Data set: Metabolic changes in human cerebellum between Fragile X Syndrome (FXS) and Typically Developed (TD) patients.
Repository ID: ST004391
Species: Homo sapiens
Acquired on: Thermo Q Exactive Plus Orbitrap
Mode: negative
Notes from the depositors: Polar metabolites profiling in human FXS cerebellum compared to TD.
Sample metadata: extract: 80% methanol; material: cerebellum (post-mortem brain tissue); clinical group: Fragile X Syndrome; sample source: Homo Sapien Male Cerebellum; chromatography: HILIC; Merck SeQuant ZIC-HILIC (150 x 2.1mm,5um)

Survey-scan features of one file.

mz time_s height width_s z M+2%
182.988 895 3.0e4 48 - -
234.100 895 2.9e4 4 - -
180.077 895 2.9e4 6 - -
240.089 895 2.8e4 4 - -
269.116 895 2.7e4 4 - -
230.068 895 2.6e4 4 - -
244.084 895 2.5e4 4 - -
155.070 895 2.5e4 28 - -
285.111 895 2.4e4 4 - -
256.085 895 2.3e4 4 - -
231.089 895 2.3e4 3 - -
254.105 895 2.2e4 4 - -
220.084 895 2.2e4 6 - -
237.089 895 2.0e4 7 - -
227.104 895 2.0e4 6 - -
251.105 895 2.0e4 6 - -
231.100 895 2.0e4 6 - -
257.116 895 1.9e4 7 - -
242.068 895 1.9e4 4 - -
118.926 896 1.2e5 41 - -
201.906 896 3.1e4 86 - -
180.957 896 2.8e4 32 - -
116.932 896 2.6e4 10 - -
184.967 896 1.9e4 15 - -
131.035 898 6.7e4 4 - -
127.039 898 2.2e4 58 - -
116.034 898 2.0e4 7 - -
116.931 899 2.4e4 9 - -
151.039 899 2.4e4 26 - -
170.996 899 2.4e4 6 - -
96.976 899 2.1e4 7 - -
116.923 899 2.1e4 6 - -
115.039 902 1.6e5 39 - -
99.044 902 2.1e4 9 - -
85.998 902 1.9e4 13 - -
147.027 904 2.8e4 30 - -
115.920 904 2.2e4 29 - -
192.854 904 2.0e4 10 - -
101.060 905 1.4e5 52 - -
116.923 905 2.6e4 7 - -
